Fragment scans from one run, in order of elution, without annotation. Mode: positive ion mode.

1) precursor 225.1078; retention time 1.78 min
mz = np.array([225.106,113.126,203.090,215.021,180.106,110.104,173.127,111.985,209.079,223.199,121.065,147.081])
y = np.array([100,11,10,10,9,9,8,8,8,7,5,2])

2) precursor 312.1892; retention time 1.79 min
mz = np.array([312.193,310.186,235.088,97.024,265.254,155.080,151.074,125.135,261.021,270.042,233.079,110.070,211.171,133.102,208.095,251.096,293.249,221.165,267.188,296.151,199.140])
y = np.array([100,16,14,12,11,10,10,10,10,10,9,8,8,7,7,7,7,7,6,5,2])

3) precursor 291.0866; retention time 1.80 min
mz = np.array([291.083,139.040,165.051,273.140,163.042,182.083,174.072,207.065,262.035,131.057,180.140,212.092,188.119,123.042,188.074,206.973,274.040,153.055,183.134,247.118,158.116,136.072,147.045,246.121,237.120,246.162,245.106,151.039,255.128,281.900,275.142,223.154,267.076,257.145,124.044,176.061])
y = np.array([100,88,33,28,24,22,17,17,16,15,15,14,13,13,13,12,12,12,12,12,11,10,10,10,10,10,9,9,9,9,8,8,8,7,7,7])

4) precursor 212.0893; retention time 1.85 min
mz = np.array([212.093,149.058,151.071,141.054,167.072,113.019,135.117,137.128,196.125,195.114,166.984,169.116,195.175,151.009])
y = np.array([100,54,25,20,19,19,19,19,18,17,15,12,9,6])

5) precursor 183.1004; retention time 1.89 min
mz = np.array([183.099,155.106,123.077,165.053,165.091,97.037,119.090,138.097,110.102,159.967,172.943,125.059,99.043])
y = np.array([100,19,15,15,15,10,9,9,9,9,8,7,7])

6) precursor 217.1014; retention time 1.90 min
mz = np.array([217.103,183.103,199.102,162.003,113.969,147.987,171.138,202.087,204.143,159.085,144.077])
y = np.array([100,34,31,19,19,18,14,14,13,12,10])

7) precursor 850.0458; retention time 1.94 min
mz = np.array([807.999,850.044,809.015,675.991,339.946,523.949,317.113,288.008,677.014])
y = np.array([100,40,16,8,7,5,4,4,4])

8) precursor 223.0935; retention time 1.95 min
mz = np.array([223.096,145.102,188.108,177.051,140.968,205.085,182.975])
y = np.array([100,9,7,7,6,6,4])

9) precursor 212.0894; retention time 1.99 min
mz = np.array([212.091,143.996,105.034,113.059,167.079,149.060,97.062,113.023])
y = np.array([100,18,11,11,10,10,6,4])

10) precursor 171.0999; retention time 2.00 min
mz = np.array([171.100,130.115,95.085,110.070,125.095,88.037,97.983])
y = np.array([100,19,17,15,15,11,3])

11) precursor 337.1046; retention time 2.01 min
mz = np.array([337.102,319.134,319.160,162.105,129.103,335.175,335.214,239.095,88.024,249.137,335.204,205.095,209.990,188.114,307.182,301.152,229.016,321.152,322.203,320.123,293.113,100.952])
y = np.array([100,7,6,4,4,3,3,3,3,3,3,3,3,3,3,2,2,2,2,2,2,1])

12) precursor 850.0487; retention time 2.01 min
mz = np.array([808.003,850.036,675.977,809.020,808.987,563.976,543.955,441.227,501.151,276.134,359.943,451.953,655.995,245.934,236.967,243.107,420.973])
y = np.array([100,23,20,15,14,14,7,5,5,5,5,5,4,4,4,4,4])

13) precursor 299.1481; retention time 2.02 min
mz = np.array([283.174,299.145,297.132,257.254,196.095,258.247,116.068,265.113,223.057,297.246,205.088,251.127,269.061,197.136,275.260,281.131,284.206,195.167,281.344,278.085,282.766,281.931])
y = np.array([100,59,44,35,27,24,21,19,17,16,16,15,14,11,11,11,11,8,8,7,6,5])

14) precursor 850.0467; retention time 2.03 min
mz = np.array([808.003,675.981,850.051,809.002,359.940,563.972,451.951,346.079,471.958,676.983,810.015,254.974,181.053,367.210])
y = np.array([100,32,30,19,9,8,7,7,6,5,5,4,4,4])

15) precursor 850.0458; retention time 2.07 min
mz = np.array([808.001,850.053,809.006,675.970,543.968,411.952,299.928,583.964,277.962,236.961,339.945,561.966,655.971,810.013,245.934,292.932,275.957,358.141,676.015,229.923,676.984,407.024,358.957,340.950,359.929])
y = np.array([100,51,12,10,10,7,7,7,7,6,6,6,5,5,5,5,5,5,5,5,4,4,4,4,4])

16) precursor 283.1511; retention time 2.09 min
mz = np.array([243.231,162.066,265.134,243.127,109.106,133.087,223.204,281.147,86.098,111.123,261.001,281.216,89.062,177.108,220.104,247.249,181.119,183.104,151.092,222.142,135.119,246.230,255.231,264.105,143.104,239.143,207.214,162.990,263.132,264.702])
y = np.array([100,74,48,46,44,40,40,40,36,34,33,33,31,30,29,29,28,28,27,27,24,24,24,24,24,23,23,18,14,10])

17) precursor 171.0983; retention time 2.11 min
mz = np.array([171.098,129.988])
y = np.array([100,8])

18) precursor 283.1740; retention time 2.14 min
mz = np.array([283.171,197.126,281.149,239.077,177.110,89.061,267.056,221.129,264.136,265.250,243.234,263.244,163.101,198.139,206.008,254.092,265.146,134.103,236.065,247.131,250.128,217.035,265.937,247.239,261.238,133.087,200.168,253.083,223.173])
y = np.array([100,30,26,22,19,19,18,17,16,16,16,15,14,14,14,14,14,14,14,14,13,12,12,10,9,9,9,4,3])

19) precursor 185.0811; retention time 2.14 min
mz = np.array([185.085,170.061,153.054,154.059,125.055,167.103,110.039,159.969,160.970,139.038,181.952,121.103,163.112])
y = np.array([100,24,22,19,16,15,14,11,10,9,6,6,4])

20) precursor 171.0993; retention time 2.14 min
mz = np.array([171.098,132.003,84.080,113.090,109.103,129.977])
y = np.array([100,13,10,10,4,3])

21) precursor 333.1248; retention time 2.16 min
mz = np.array([149.061,167.072,188.068,205.096,137.061,168.072,303.127,271.102,201.123,138.063,275.115,150.061,316.123,331.287,105.032,130.069,236.101,318.076,287.147,280.126,227.162,288.181,317.098,185.027,130.052,212.076,246.154,230.990,294.177,202.121,291.220,241.109,265.039,146.063,213.097,315.286])
y = np.array([100,91,44,44,28,27,24,23,19,16,16,15,15,15,14,14,14,14,13,13,11,11,11,11,11,11,11,10,10,10,10,10,10,7,7,6])

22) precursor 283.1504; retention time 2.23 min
mz = np.array([283.150,243.138,239.154,219.214,281.133,243.232,111.083,263.098,264.105,109.100,138.096,266.036,207.099,205.118,86.094,123.065,281.103,177.107,115.033,178.169,228.198,238.154,267.100,121.105,197.123,264.145,156.075,225.220,237.225,146.105,236.090,265.137,279.063,281.237,277.093,247.242])
y = np.array([100,23,19,18,17,15,15,14,12,10,10,10,10,9,9,9,9,8,8,8,8,7,7,7,7,7,7,7,6,6,6,6,6,6,6,4])

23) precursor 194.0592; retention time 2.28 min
mz = np.array([194.058,119.011,177.047,173.989,151.122,175.113,190.989,166.993])
y = np.array([100,62,61,52,46,44,29,11])

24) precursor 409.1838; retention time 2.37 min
mz = np.array([407.185,409.187,109.104,392.233,323.037,339.102,313.075,191.173,390.163,407.145,279.112,116.071,349.172,340.205,350.985,269.135,272.175,311.137,209.041,120.080,181.089,305.049,193.080,346.179,293.088,325.113,205.076,251.099,392.193,329.227,389.124,407.657,372.210,197.078,406.802,267.117])
y = np.array([100,97,24,24,22,20,18,16,15,15,14,14,14,13,13,13,13,13,12,12,12,12,12,12,11,11,11,11,10,9,9,8,8,7,6,5])

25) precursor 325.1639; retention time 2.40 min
mz = np.array([325.162,285.286,323.143,175.066,157.114,191.124,225.123,319.180,119.087,199.074,191.178,236.167,240.009,264.000,177.054,265.144,192.104,278.091,127.073,229.085,101.054,244.157,221.105,309.154,283.045,139.049,270.194,181.052,265.179,307.145,307.099,168.134])
y = np.array([100,27,24,18,18,17,16,16,16,15,15,14,14,13,12,12,12,12,11,11,11,11,10,10,8,8,8,7,7,6,5,4])

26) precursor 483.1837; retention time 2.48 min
mz = np.array([483.187,481.260,137.060,159.080,267.159,311.153])
y = np.array([100,86,10,5,5,4])

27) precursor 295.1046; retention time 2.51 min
mz = np.array([133.048,293.141,171.142,139.049,275.113,219.208,277.102,128.044,97.030,159.122,182.120,197.156,279.130,111.079,251.124,151.044,278.103,151.057,217.073,147.119,205.074,184.088,237.119,186.094,277.182,145.046,183.154,258.124,254.018,241.072,197.080,243.073,247.167,152.842,153.054,159.067])
y = np.array([100,25,23,23,22,21,21,21,19,17,17,16,16,16,16,15,15,15,15,14,13,13,13,13,12,12,12,12,12,11,10,10,10,9,9,9])

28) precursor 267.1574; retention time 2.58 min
mz = np.array([267.156,249.112,250.116,249.151,231.100,234.088,207.097,206.102,251.164])
y = np.array([100,62,8,5,4,4,3,3,3])

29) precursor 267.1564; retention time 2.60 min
mz = np.array([267.155,249.110,250.114,249.149,231.104,219.107,187.080,171.081,226.107,233.119,216.076,204.077,237.109,221.147])
y = np.array([100,41,5,3,3,3,2,2,2,2,2,2,2,2])

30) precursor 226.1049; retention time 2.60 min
mz = np.array([226.105,207.136,208.139,127.072,209.084,105.037,99.043,209.154,113.022,182.081,121.063,127.113,169.087,123.120,153.084,97.068,125.095,159.041,161.133,123.077,137.058,177.086,210.088,197.124,95.078,191.142,161.098,191.178,167.111,179.107,97.026])
y = np.array([100,15,14,13,13,11,11,11,9,9,9,9,9,9,8,8,8,7,7,7,7,6,6,6,5,5,5,4,4,2,2])

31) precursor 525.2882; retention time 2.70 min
mz = np.array([525.289,181.050,219.101,283.148,265.145,249.078,237.114,337.112,177.122,325.094,523.206,189.097,523.264,473.206,199.060,233.145,267.155,120.081,309.134,321.146,202.093,325.144,220.111,153.052,281.102,315.133,221.111,139.052,245.121,160.075,339.149,322.165,367.116,367.238,268.158,313.094])
y = np.array([100,11,11,7,5,4,4,3,3,3,3,3,3,3,3,3,2,2,2,2,2,2,2,2,2,2,2,2,2,2,2,2,2,2,2,2])

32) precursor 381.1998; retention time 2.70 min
mz = np.array([381.202,345.182,363.185,233.117,143.106,249.109,107.082,121.041,379.178,347.192,364.213,169.125,379.131,263.119,205.113,223.137,215.140,290.188,222.122,327.169,181.047,333.142,361.197,159.073,229.040,237.054,170.921,291.169,99.043,134.078,133.100,301.104,225.118,268.151,252.138,320.198])
y = np.array([100,14,11,10,8,7,7,6,6,6,6,5,4,4,4,4,4,4,4,4,4,4,4,4,4,4,4,4,3,3,3,3,3,3,3,3])

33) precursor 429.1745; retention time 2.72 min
mz = np.array([251.125,233.115,252.131,249.111,219.097,201.096,81.033,173.091,169.072,413.152,282.142,259.055,267.156,280.136,140.082,179.060,123.040,205.093,303.102,410.192,275.169,119.048,164.083,236.091,248.066,269.146,427.249,176.089,177.048,174.068,373.964,104.051,198.073,111.070,173.047,177.104])
y = np.array([100,56,23,21,20,18,14,14,14,14,13,13,13,12,12,12,12,12,12,12,11,11,10,10,10,10,10,10,10,10,10,10,10,10,9,9])

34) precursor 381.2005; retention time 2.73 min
mz = np.array([381.199,363.195,363.168,333.144,216.143,219.104,239.161,193.042,379.214,193.128,217.105,345.179,184.078,366.193,192.100,193.084,345.144,144.061,171.093,221.112,319.074,331.124,137.059,145.087,180.059,364.232,338.177,233.121,271.048,299.122,257.186,175.071,166.131,111.084,125.091,169.057])
y = np.array([100,12,8,7,6,5,5,5,5,4,4,4,4,4,4,4,4,4,4,4,4,4,4,4,4,4,4,4,4,4,4,4,3,3,3,3])

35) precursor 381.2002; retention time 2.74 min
mz = np.array([381.201,363.157,249.107,345.181,379.178,207.063,363.185,233.121,203.109,265.104,267.121,147.078,266.043,219.097,283.057,180.104,221.135,257.112,364.184,269.017,233.092,173.070,359.132,151.035,285.121,277.150,210.065,109.098,184.094,123.038,152.063,207.145,251.126,153.053,331.235,234.112])
y = np.array([100,24,18,15,13,13,13,11,9,9,9,8,8,7,7,7,7,7,7,6,6,6,6,6,6,6,6,5,5,5,5,5,5,5,5,5])

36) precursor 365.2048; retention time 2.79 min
mz = np.array([365.209,201.129,167.066,173.132,363.186,347.192,125.097,253.117,107.087,177.105,194.157,313.098,302.182,163.111,101.062,121.068,315.126,347.152,251.125,290.185,105.069,181.141,345.130,165.102,247.132,93.068,206.117,189.112,329.106,208.151,316.343,309.158,169.081,309.194,275.176,319.151])
y = np.array([100,25,23,17,17,15,15,14,14,14,13,13,12,11,11,10,10,10,10,10,10,10,10,9,9,9,9,8,8,8,8,8,8,8,7,7])

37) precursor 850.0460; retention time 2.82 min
mz = np.array([808.004,850.055,809.017,505.132,543.958,427.161,342.939,369.235,675.997,339.939,403.968,271.106,320.913,261.128,575.204,227.929,408.997,495.153,239.082,513.653,695.985,236.955,627.962,187.089,307.154,563.972,429.215,536.154,566.970,846.366,302.214,384.168,461.948,188.069,181.049,218.131])
y = np.array([100,47,13,11,11,10,9,9,8,7,6,6,6,6,6,5,5,5,5,5,5,5,5,5,5,5,5,5,5,5,5,4,4,4,4,4])

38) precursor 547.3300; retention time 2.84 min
mz = np.array([547.332,133.085,177.112,327.200,221.136,545.202,531.269,309.195,364.156,283.172,103.036,307.141,459.270,120.079,353.213,379.202,124.086,261.019,239.159,134.087,311.137,89.061,178.115,253.068,290.151,175.070,246.169,237.012,284.188,159.086,181.050,320.046,133.972,196.069,281.159,258.147])
y = np.array([100,34,24,11,9,9,7,7,7,6,6,6,5,5,4,4,4,4,4,4,4,4,4,4,4,4,4,3,3,3,3,3,3,3,3,3])

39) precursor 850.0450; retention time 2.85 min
mz = np.array([808.002,809.004,850.044,249.113,563.967,675.966,451.970,523.961,455.136,459.132,563.171,676.958,809.997,317.192,350.229,543.976,279.027,325.106,429.955,535.116,151.080,245.010,245.939,255.052,236.957,198.077,340.928,297.138,319.122,337.939,177.132])
y = np.array([100,22,20,18,11,10,8,7,6,6,6,6,6,5,5,5,5,5,5,5,4,4,4,4,4,4,4,4,4,4,4])

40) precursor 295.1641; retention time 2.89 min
mz = np.array([295.167,211.073,217.090,293.131,95.081,276.158,276.208,139.048,277.148,121.028,263.161,181.083,233.024,250.893,110.976,262.042,140.059,181.125,194.119,277.115,199.150,265.247,251.144,255.235,151.105,237.098,279.128,250.202,131.167,165.074,217.155,146.063,165.089,235.093,163.077,149.136])
y = np.array([100,15,14,10,8,8,8,7,7,7,7,7,7,7,7,7,7,6,6,6,6,6,6,6,6,6,6,6,6,6,6,5,5,5,5,4])

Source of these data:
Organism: Homo sapiens
MS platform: maXis
Preparation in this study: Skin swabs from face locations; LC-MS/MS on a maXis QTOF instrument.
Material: facial skin swab
Time: day 1, 4 hours after first use
Treatment: Colgate facial cleanser
Dataset: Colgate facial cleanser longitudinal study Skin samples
